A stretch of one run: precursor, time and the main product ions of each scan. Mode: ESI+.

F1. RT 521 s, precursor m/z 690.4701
* 87.0434 51%
* 117.0881 16%
* 157.1194 16%
* 184.0670 9%
* 215.1394 10%
* 216.9755 11%
* 235.1534 12%
* 294.2141 9%
* 297.1668 10%
* 323.2143 9%
* 337.1114 18%
* 365.1389 12%
* 366.0454 10%
* 454.8685 15%
* 584.3937 10%
* 670.3140 10%
* 687.1417 16%
* 687.4236 18%
* 687.4594 25%
* 687.9965 29%
* 688.4955 27%
* 690.4712 100%

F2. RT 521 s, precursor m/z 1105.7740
* 87.0432 9%
* 284.8228 4%
* 337.1061 6%
* 380.4311 4%
* 505.3234 5%
* 506.3401 4%
* 621.4214 6%
* 737.5071 7%
* 745.5453 4%
* 795.5452 9%
* 854.5883 11%
* 855.6100 4%
* 911.6237 6%
* 912.6312 6%
* 969.6559 4%
* 1086.7520 4%
* 1094.3507 4%
* 1102.2585 9%
* 1102.7634 6%
* 1103.2920 15%
* 1103.8022 29%
* 1105.7800 100%

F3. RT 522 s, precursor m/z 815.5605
* 99.0783 3%
* 117.0891 13%
* 175.1313 5%
* 186.1332 3%
* 215.1514 5%
* 233.1774 4%
* 244.1656 3%
* 273.1820 4%
* 305.8675 3%
* 331.2186 3%
* 389.2521 5%
* 402.9565 3%
* 447.2941 3%
* 467.3184 4%
* 505.3406 3%
* 583.9001 3%
* 621.4167 3%
* 813.0800 25%
* 813.5038 3%
* 813.5823 29%
* 813.7195 4%
* 815.5606 100%

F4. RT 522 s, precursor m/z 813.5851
* 87.0414 30%
* 99.0805 25%
* 115.0719 31%
* 117.0921 47%
* 157.1201 16%
* 175.1299 21%
* 186.1237 27%
* 267.1850 25%
* 273.1841 18%
* 292.2240 17%
* 331.2202 19%
* 337.0962 38%
* 409.2679 16%
* 429.2781 15%
* 454.8561 16%
* 525.3477 26%
* 574.3893 18%
* 583.8981 18%
* 612.9196 20%
* 737.5093 23%
* 796.5679 18%
* 813.5832 100%

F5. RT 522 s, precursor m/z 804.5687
* 81.0302 17%
* 115.0717 26%
* 117.0892 100%
* 118.0928 36%
* 133.1016 18%
* 135.0996 18%
* 175.1319 84%
* 176.1362 18%
* 215.1340 18%
* 233.1722 78%
* 244.1664 32%
* 253.1826 16%
* 255.1541 16%
* 273.1879 25%
* 291.2124 18%
* 302.7114 25%
* 349.2633 22%
* 371.2367 16%
* 429.2788 18%
* 744.8049 19%
* 800.5354 17%
* 802.5983 19%

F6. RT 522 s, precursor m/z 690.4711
* 81.0301 34%
* 87.0413 49%
* 177.1247 27%
* 215.1421 23%
* 215.1653 52%
* 233.1749 24%
* 257.1532 24%
* 262.1140 24%
* 331.2308 29%
* 337.1031 45%
* 345.2414 24%
* 354.1956 32%
* 389.2536 35%
* 417.2397 40%
* 544.6569 24%
* 677.0027 24%
* 679.4486 38%
* 679.4769 26%
* 687.1435 44%
* 688.0042 100%
* 688.5110 65%
* 688.9562 24%

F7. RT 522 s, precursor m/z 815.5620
* 81.0290 3%
* 117.0908 6%
* 118.0910 1%
* 157.1218 2%
* 175.1353 4%
* 216.1528 1%
* 233.1729 3%
* 273.1842 1%
* 331.2151 1%
* 331.7293 1%
* 337.1020 4%
* 360.2466 2%
* 371.2451 2%
* 400.9598 1%
* 438.2920 1%
* 438.7811 2%
* 447.2823 2%
* 804.5701 3%
* 812.0712 2%
* 813.0829 22%
* 813.5842 16%
* 815.5606 100%

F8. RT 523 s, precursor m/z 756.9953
* 87.0432 29%
* 101.0938 7%
* 117.0869 8%
* 175.1297 5%
* 200.1270 5%
* 203.1311 6%
* 229.1437 9%
* 287.6898 4%
* 313.2009 5%
* 337.1028 20%
* 338.1071 7%
* 365.1408 4%
* 371.2333 4%
* 733.4893 12%
* 733.9955 7%
* 734.4832 5%
* 735.0103 4%
* 754.0170 32%
* 754.5184 45%
* 755.0244 16%
* 755.4279 6%
* 756.9968 100%

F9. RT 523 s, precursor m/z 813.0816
* 81.0307 24%
* 99.0803 22%
* 117.0892 51%
* 175.1183 15%
* 175.1371 31%
* 186.1242 14%
* 233.1727 33%
* 242.2836 13%
* 273.1848 13%
* 302.2068 17%
* 305.8817 21%
* 331.2197 17%
* 389.2530 25%
* 496.3263 15%
* 505.3264 14%
* 603.3979 18%
* 737.5058 23%
* 804.5815 21%
* 805.0861 15%
* 810.5281 16%
* 810.5834 18%
* 813.0845 100%

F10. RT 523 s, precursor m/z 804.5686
* 81.0303 7%
* 99.0799 21%
* 117.0893 100%
* 157.1215 18%
* 175.1315 38%
* 176.1348 9%
* 186.1248 18%
* 215.1415 26%
* 233.1733 30%
* 234.1789 8%
* 244.1608 13%
* 273.1903 15%
* 291.2159 24%
* 331.2244 8%
* 349.2527 10%
* 371.2371 8%
* 407.2984 9%
* 524.2420 7%
* 603.4130 7%
* 661.4495 7%
* 719.5029 9%
* 800.6645 7%

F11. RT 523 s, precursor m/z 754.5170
* 81.0325 12%
* 87.0415 94%
* 99.0789 15%
* 115.0709 12%
* 117.0894 25%
* 200.1165 18%
* 203.1288 21%
* 233.1708 10%
* 261.1763 17%
* 287.1802 14%
* 316.1974 16%
* 337.1009 76%
* 357.1877 15%
* 365.1508 14%
* 681.4781 12%
* 733.4969 33%
* 733.9924 25%
* 734.4848 11%
* 751.5405 20%
* 752.0435 33%
* 752.5401 21%
* 754.5162 100%

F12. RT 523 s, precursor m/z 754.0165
* 87.0418 70%
* 88.0444 8%
* 117.0903 16%
* 200.1210 10%
* 203.1266 7%
* 206.1501 7%
* 229.1479 10%
* 287.1928 7%
* 313.1669 7%
* 337.1016 42%
* 365.1393 8%
* 610.3956 7%
* 704.4698 7%
* 708.4513 7%
* 733.4890 18%
* 733.9916 23%
* 750.1730 8%
* 750.4982 10%
* 751.5396 39%
* 752.0280 17%
* 752.5075 8%
* 754.0126 100%

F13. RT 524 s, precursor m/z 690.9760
* 87.0418 12%
* 99.0808 6%
* 117.0861 5%
* 133.0874 3%
* 157.1211 7%
* 177.1218 8%
* 203.1233 5%
* 206.1347 9%
* 235.1607 8%
* 322.2273 3%
* 337.1048 5%
* 365.1481 4%
* 632.3569 4%
* 644.4424 4%
* 687.1533 3%
* 688.0204 5%
* 688.3976 4%
* 688.4966 18%
* 689.0042 4%
* 689.3053 5%
* 689.4327 7%
* 690.9739 100%

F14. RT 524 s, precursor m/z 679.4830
* 81.0307 6%
* 157.1204 9%
* 175.1304 7%
* 206.1385 5%
* 235.1598 5%
* 337.1023 50%
* 338.1059 10%
* 365.1350 100%
* 366.1376 16%
* 676.4666 5%
* 677.4082 16%
* 677.4701 5%

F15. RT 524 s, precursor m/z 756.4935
* 81.0294 2%
* 87.0423 15%
* 88.0459 2%
* 115.0753 1%
* 117.0904 1%
* 145.0892 2%
* 200.1184 3%
* 203.1245 3%
* 229.1437 3%
* 233.1691 2%
* 258.1620 2%
* 261.1702 2%
* 337.1050 6%
* 338.1028 2%
* 733.4842 2%
* 733.9958 2%
* 734.4966 2%
* 753.9131 2%
* 754.0203 34%
* 754.1733 2%
* 754.5146 27%
* 756.4944 100%

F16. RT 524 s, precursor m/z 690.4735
* 81.0305 11%
* 99.0827 3%
* 175.0764 3%
* 175.1271 3%
* 177.1185 8%
* 182.1314 3%
* 197.1174 3%
* 200.1213 3%
* 206.1410 8%
* 217.1504 3%
* 233.1706 4%
* 258.9240 3%
* 293.2002 4%
* 337.0985 3%
* 427.2877 3%
* 439.2980 3%
* 683.6760 3%
* 687.4362 3%
* 687.9915 9%
* 688.4233 3%
* 688.4866 4%
* 690.4713 100%

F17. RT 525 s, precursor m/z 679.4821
* 87.0380 5%
* 99.0796 7%
* 157.1216 15%
* 206.1377 4%
* 337.0649 5%
* 337.1060 49%
* 338.1049 11%
* 365.1365 100%
* 366.1361 9%
* 675.9575 7%
* 677.4133 14%
* 677.4592 7%

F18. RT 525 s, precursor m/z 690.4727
* 87.0423 6%
* 117.0883 12%
* 157.1215 13%
* 177.1176 7%
* 187.1474 5%
* 190.8979 5%
* 200.1246 7%
* 215.1641 8%
* 233.1649 8%
* 235.1609 11%
* 244.1694 9%
* 337.1068 8%
* 409.7865 6%
* 549.5053 5%
* 671.4799 5%
* 679.9736 6%
* 687.4218 5%
* 687.4602 6%
* 687.9857 20%
* 688.4970 21%
* 688.5578 7%
* 690.4714 100%

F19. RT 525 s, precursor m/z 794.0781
* 87.0444 18%
* 99.0792 25%
* 106.9670 12%
* 117.0905 87%
* 159.1329 11%
* 175.1315 100%
* 194.1184 13%
* 204.1572 23%
* 233.1789 33%
* 291.2198 15%
* 291.7245 13%
* 292.2209 14%
* 323.8997 11%
* 337.1030 16%
* 367.2738 11%
* 407.2911 12%
* 594.6528 11%
* 744.8724 14%
* 756.4963 23%
* 757.0104 21%
* 791.5539 12%
* 792.5042 14%

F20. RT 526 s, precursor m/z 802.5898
* 81.0291 16%
* 115.0748 21%
* 117.0893 100%
* 118.0909 13%
* 175.1322 80%
* 186.1230 52%
* 215.1470 39%
* 233.1753 55%
* 234.1750 20%
* 244.1717 25%
* 272.1819 13%
* 273.1875 25%
* 291.2178 24%
* 302.2225 14%
* 387.2284 14%
* 429.2778 18%
* 447.2901 16%
* 487.3252 15%
* 526.2526 13%
* 744.8446 26%
* 745.1848 21%
* 800.5693 14%

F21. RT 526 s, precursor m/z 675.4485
* 87.0423 10%
* 99.0781 12%
* 101.0947 6%
* 115.0738 7%
* 157.1212 29%
* 158.1266 6%
* 175.1311 4%
* 206.1379 6%
* 215.1625 5%
* 273.1982 6%
* 291.2168 4%
* 337.1030 65%
* 338.1064 9%
* 365.0948 8%
* 365.1349 100%
* 366.1408 13%
* 429.2857 5%
* 672.4548 6%
* 672.9786 19%
* 673.3245 5%
* 673.4572 22%
* 675.4512 69%

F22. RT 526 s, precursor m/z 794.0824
* 108.0837 16%
* 115.0741 12%
* 117.0896 100%
* 137.1057 24%
* 166.1275 17%
* 175.1333 72%
* 176.1348 13%
* 197.0595 12%
* 233.1711 39%
* 250.1943 10%
* 253.1918 11%
* 291.2104 16%
* 299.1331 10%
* 337.1123 19%
* 349.2542 11%
* 440.8282 11%
* 744.8770 12%
* 745.1656 11%
* 757.0074 12%
* 757.9871 12%
* 769.4918 12%
* 791.6282 14%

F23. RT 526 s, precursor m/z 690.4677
* 81.0304 7%
* 83.0844 5%
* 175.1324 6%
* 187.1331 4%
* 190.8953 6%
* 204.1280 4%
* 206.1259 9%
* 214.1273 4%
* 215.1529 6%
* 229.1413 8%
* 337.0974 6%
* 338.1072 7%
* 349.8862 7%
* 359.2473 5%
* 381.3820 4%
* 485.8702 5%
* 507.0045 4%
* 647.6846 4%
* 687.4922 12%
* 688.0045 8%
* 688.4844 17%
* 690.4714 100%

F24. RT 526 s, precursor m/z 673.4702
* 87.0409 59%
* 108.0881 28%
* 115.0766 23%
* 143.0447 24%
* 206.1361 62%
* 215.1608 39%
* 243.1249 24%
* 322.2185 21%
* 337.0985 70%
* 351.2410 22%
* 365.1246 92%
* 613.5289 26%
* 631.4257 20%
* 652.9380 31%
* 661.4552 20%
* 669.9366 100%
* 670.4614 94%
* 670.7382 22%
* 670.9676 59%
* 671.4569 34%
* 671.5320 22%
* 673.4716 77%

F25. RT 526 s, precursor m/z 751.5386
* 81.0285 11%
* 87.0430 100%
* 99.0797 13%
* 117.0903 16%
* 157.1195 15%
* 175.1262 17%
* 200.1198 25%
* 203.1314 34%
* 233.1759 34%
* 256.1889 10%
* 258.1618 28%
* 337.1058 26%
* 365.1279 10%
* 447.2925 11%
* 733.9979 19%
* 747.5005 12%
* 748.4919 21%
* 748.8685 12%
* 749.0277 10%
* 749.4894 19%
* 749.5323 17%
* 751.5338 24%

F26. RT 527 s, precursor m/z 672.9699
* 81.0292 61%
* 87.0415 21%
* 117.0845 23%
* 157.1205 52%
* 175.1351 25%
* 203.1273 25%
* 215.1687 24%
* 235.1600 41%
* 249.1411 21%
* 313.1973 22%
* 322.7419 21%
* 337.1118 20%
* 365.1312 28%
* 371.2366 23%
* 535.0792 21%
* 586.0759 21%
* 669.4328 61%
* 669.4730 29%
* 669.9357 86%
* 670.4333 100%
* 670.9622 80%
* 672.9686 70%

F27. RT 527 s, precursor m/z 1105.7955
* 175.1302 20%
* 254.1375 16%
* 337.1104 23%
* 397.2753 20%
* 447.2843 22%
* 563.3783 20%
* 679.4633 29%
* 680.4592 30%
* 708.5011 16%
* 737.5113 39%
* 785.9885 17%
* 795.5370 30%
* 812.5654 16%
* 853.5798 53%
* 854.5803 24%
* 911.6302 25%
* 1029.7125 17%
* 1086.7910 16%
* 1101.3292 19%
* 1103.2905 54%
* 1103.6338 18%
* 1103.7913 100%

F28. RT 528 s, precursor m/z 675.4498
* 81.0301 5%
* 99.0778 5%
* 101.0914 4%
* 117.0912 3%
* 157.1226 10%
* 175.1320 4%
* 177.1188 4%
* 206.1451 5%
* 233.1701 4%
* 235.1596 8%
* 293.1987 4%
* 337.1043 27%
* 338.1043 7%
* 353.2334 4%
* 365.1360 74%
* 366.1364 8%
* 429.2813 3%
* 637.1207 4%
* 672.4465 4%
* 672.9713 43%
* 673.4730 25%
* 675.4489 100%

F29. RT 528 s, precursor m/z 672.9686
* 87.0450 24%
* 99.0777 21%
* 101.0933 16%
* 117.0874 22%
* 157.1210 49%
* 206.1403 31%
* 215.1204 16%
* 224.9965 22%
* 235.1631 33%
* 264.1769 21%
* 293.1991 39%
* 362.7329 17%
* 365.1352 36%
* 371.2341 18%
* 631.3959 21%
* 652.4523 31%
* 669.4377 23%
* 669.9316 53%
* 669.9766 31%
* 670.4661 59%
* 670.9596 100%
* 672.9696 74%

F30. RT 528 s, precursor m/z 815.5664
* 101.0939 2%
* 117.0890 8%
* 175.1299 4%
* 233.1764 5%
* 244.1627 2%
* 302.2051 3%
* 337.1018 4%
* 389.2478 4%
* 409.2667 2%
* 447.2947 2%
* 458.3058 2%
* 467.3087 3%
* 505.3426 2%
* 563.3889 2%
* 641.9431 2%
* 679.4424 2%
* 735.4829 2%
* 812.0601 5%
* 812.5778 2%
* 813.0878 13%
* 813.5878 11%
* 815.5616 100%

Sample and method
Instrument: maXis
Run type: blank
Dataset: Danone fermentation study
Keywords: fecal, fermentation, fermented foods
Repository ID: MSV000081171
